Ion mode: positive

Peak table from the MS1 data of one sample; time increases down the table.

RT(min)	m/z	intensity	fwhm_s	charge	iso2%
17.15	635.581	5.2e1	12	-	-
17.15	704.647	4.9e1	5	-	-
17.15	597.564	3.4e1	4	-	-
17.15	478.406	2.1e1	5	-	-
17.16	538.497	6.6e1	21	-	-
17.16	672.582	5.1e1	5	-	-
17.16	700.618	4.6e1	4	-	-
17.16	686.615	4.4e1	6	-	-
17.16	572.489	3.8e1	6	-	-
17.16	698.607	3.8e1	4	-	-
17.16	698.168	3.4e1	4	-	-
17.16	170.098	1.1e1	7	-	-
17.17	676.620	6.6e1	9	-	-
17.17	630.554	6.5e1	10	-	-
17.17	702.642	5.4e1	5	-	-
17.17	526.498	4.9e1	9	-	-
17.17	273.160	4.9e1	14	-	-
17.17	569.535	3.4e1	3	-	-
17.17	275.161	2.0e1	12	-	-
17.17	536.478	6.2e1	9	-	-
17.17	144.985	5.8e1	28	-	-
17.17	633.565	5.2e1	11	-	-
17.17	510.466	5.2e1	9	-	-
17.17	553.513	4.4e1	7	-	-
17.17	691.646	3.9e1	7	-	-
17.17	685.154	3.9e1	3	-	-
17.17	641.546	3.4e1	6	-	-
17.17	182.186	3.1e1	4	-	-
17.17	654.651	2.5e1	3	-	-
17.17	509.461	2.3e1	4	-	-
17.17	671.563	2.2e1	4	-	-
17.17	545.447	2.2e1	3	-	-
17.17	724.593	2.0e1	3	-	-
17.18	658.580	6.0e1	4	-	-
17.18	635.576	4.9e1	4	-	-
17.18	600.511	4.6e1	7	-	-
17.18	186.149	1.9e1	4	-	-
17.19	595.549	5.7e1	16	-	-
17.19	549.482	4.3e1	25	-	-
17.19	498.869	2.6e1	6	-	-
17.19	710.636	2.5e1	4	-	-
17.19	462.825	1.2e1	7	-	-
17.20	649.594	5.7e1	9	-	-
17.20	524.482	5.5e1	25	-	-
17.20	534.467	5.1e1	21	-	-
17.20	565.512	4.7e1	6	-	-
17.20	583.554	4.7e1	5	-	-
17.20	647.587	4.6e1	4	-	-
17.20	586.492	3.8e1	4	-	-
17.20	701.634	2.7e1	5	-	-
17.20	763.455	2.3e1	3	-	-
17.20	217.100	1.6e1	3	-	-
17.21	581.543	6.2e1	17	-	-
17.21	674.604	6.0e1	13	-	-
17.21	443.301	5.2e1	5	-	-
17.21	704.636	4.9e1	3	-	-
17.21	534.455	4.7e1	8	-	-
17.21	505.421	2.4e1	6	-	-
17.21	519.425	2.2e1	4	-	-
17.21	770.669	2.0e1	4	-	-
17.21	715.613	2.0e1	5	-	-
17.21	359.219	1.5e1	3	-	-
17.21	499.477	1.3e1	6	-	-
17.22	638.611	6.1e1	5	-	-
17.22	661.588	4.9e1	9	-	-
17.22	508.452	4.3e1	20	-	-
17.22	518.435	3.6e1	4	-	-
17.22	535.452	3.1e1	4	-	-
17.22	391.269	2.2e1	6	-	-
17.22	489.373	1.5e1	5	-	-
17.23	630.545	6.3e1	3	-	-
17.23	658.569	6.1e1	12	-	-
17.23	678.622	6.0e1	4	-	-
17.23	692.638	5.4e1	4	-	-
17.23	597.564	4.7e1	6	-	-
17.23	537.489	3.5e1	7	-	-
17.23	573.467	3.5e1	10	-	-
17.23	680.663	3.3e1	2	-	-
17.23	591.526	6.0e1	8	-	-
17.23	182.191	2.8e1	7	-	-
17.23	521.443	2.4e1	8	-	-
17.23	720.693	2.4e1	4	-	-
17.23	687.621	2.2e1	4	-	-
17.23	197.976	1.4e1	6	-	-
17.24	605.533	6.2e1	14	-	-
17.24	522.466	4.9e1	16	-	-
17.24	399.299	4.2e1	6	-	-
17.24	601.492	4.2e1	3	-	-
17.24	469.900	3.3e1	12	-	-
17.24	555.535	3.0e1	14	-	-
17.24	401.919	2.9e1	12	-	-
17.24	326.866	2.2e1	9	-	-
17.24	619.380	2.2e1	6	-	-
17.24	705.779	1.8e1	8	-	-
17.24	597.462	1.7e1	3	-	-
17.24	735.709	1.6e1	4	-	-
17.24	870.723	1.2e1	5	-	-
17.25	574.494	5.6e1	5	-	-
17.25	422.315	4.3e1	9	-	-
17.25	670.572	4.0e1	12	-	-
17.25	673.606	3.6e1	5	-	-
17.25	730.666	3.1e1	6	-	-
17.25	570.429	2.8e1	6	-	-
17.25	513.487	2.3e1	3	-	-
17.25	719.660	2.2e1	6	-	-
17.25	742.670	1.8e1	6	-	-
17.26	103.964	2.0e1	5	-	-
17.26	102.093	2.0e1	5	-	-
17.27	603.517	4.9e1	4	-	-
17.27	617.543	4.5e1	5	-	-
17.27	537.474	4.4e1	6	-	-
17.27	716.644	4.3e1	8	-	-
17.27	587.490	4.2e1	10	-	-
17.27	625.614	4.2e1	8	-	-
17.27	611.592	3.6e1	3	-	-
17.27	569.434	2.1e1	4	-	-
17.27	530.452	1.7e1	2	-	-
17.27	500.491	1.6e1	4	-	-
17.27	257.130	1.1e1	4	-	-
17.28	642.545	5.3e1	5	-	-
17.28	551.487	4.6e1	6	-	-
17.28	641.550	3.0e1	4	-	-
17.28	514.501	2.2e1	15	-	-
17.28	259.138	1.9e1	3	-	-
17.28	839.587	1.9e1	5	-	-
17.28	501.831	1.4e1	3	-	-
17.28	700.604	4.8e1	6	1	-
17.28	273.157	4.8e1	9	-	-
17.28	633.581	4.7e1	2	-	-
17.28	520.456	3.9e1	4	-	-
17.28	487.333	3.5e1	2	-	-
17.28	558.465	3.3e1	3	-	-
17.28	496.444	2.7e1	7	-	-
17.28	506.426	2.6e1	6	-	-
17.28	146.981	2.4e1	8	-	-
17.28	471.313	2.4e1	3	-	-
17.28	507.437	2.0e1	10	-	-
17.28	691.443	1.4e1	3	-	-
17.29	522.475	5.5e1	7	-	-
17.29	430.896	5.4e1	10	-	-
17.29	647.581	4.2e1	5	-	-
17.29	469.892	3.3e1	7	-	-
17.29	605.848	2.2e1	6	-	-
17.29	543.419	1.7e1	2	-	-
17.29	197.971	1.7e1	4	-	-
17.30	672.591	5.4e1	7	-	-
17.30	548.481	5.3e1	14	-	-
17.30	399.285	3.2e1	3	-	-
17.30	559.465	3.0e1	18	-	-
17.30	498.861	2.8e1	6	-	-
17.30	713.624	1.5e1	4	-	-
17.31	554.524	6.3e1	7	-	-
17.31	635.580	6.0e1	5	-	-
17.31	656.573	4.6e1	5	-	-
17.31	510.461	4.0e1	7	-	-
17.31	545.435	2.8e1	6	-	-
17.31	566.860	2.6e1	3	-	-
17.31	478.409	1.4e1	6	-	-
17.31	675.481	1.4e1	4	-	-
17.32	628.545	6.0e1	7	-	-
17.32	577.508	5.5e1	15	-	-
17.32	498.467	2.9e1	6	-	-
17.32	613.492	2.9e1	8	-	-
17.32	671.564	2.4e1	3	-	-
17.32	304.292	1.8e1	6	-	-
17.33	362.905	4.2e1	12	-	-
17.33	553.511	3.6e1	5	-	-
17.33	597.580	3.6e1	6	-	-
17.33	544.447	2.9e1	8	-	-
17.33	521.447	2.8e1	3	-	-
17.33	365.872	1.7e1	3	-	-
17.33	557.542	1.0e1	3	-	-
17.34	602.523	6.6e1	9	-	-
17.34	658.580	6.3e1	5	-	-
17.34	619.557	5.1e1	3	-	-
17.34	129.992	4.8e1	32	-	-
17.34	640.527	4.2e1	6	-	-
17.34	433.316	2.2e1	4	-	-
17.34	516.434	1.3e1	4	-	-
17.34	527.503	1.2e1	4	-	-
17.34	567.530	4.9e1	16	-	-
17.34	684.590	3.8e1	3	-	-
17.34	443.301	3.6e1	7	-	-
17.34	484.458	1.9e1	5	-	-
17.34	509.461	1.6e1	5	-	-
17.34	816.537	1.5e1	7	-	-
17.35	637.599	5.1e1	14	-	-
17.35	553.504	4.6e1	7	-	-
17.35	512.483	3.9e1	15	-	-
17.35	675.605	3.9e1	4	-	-
17.35	533.450	3.4e1	6	-	-
17.35	523.460	2.4e1	9	-	-
17.36	215.125	3.4e1	3	-	-
17.36	703.629	3.3e1	5	-	-
17.36	149.931	1.4e1	9	-	-
17.36	124.090	1.2e1	5	-	-
17.37	692.649	6.3e1	6	-	-
17.37	686.592	5.0e1	8	-	-
17.37	656.558	4.6e1	6	-	-
17.37	583.558	3.4e1	6	-	-
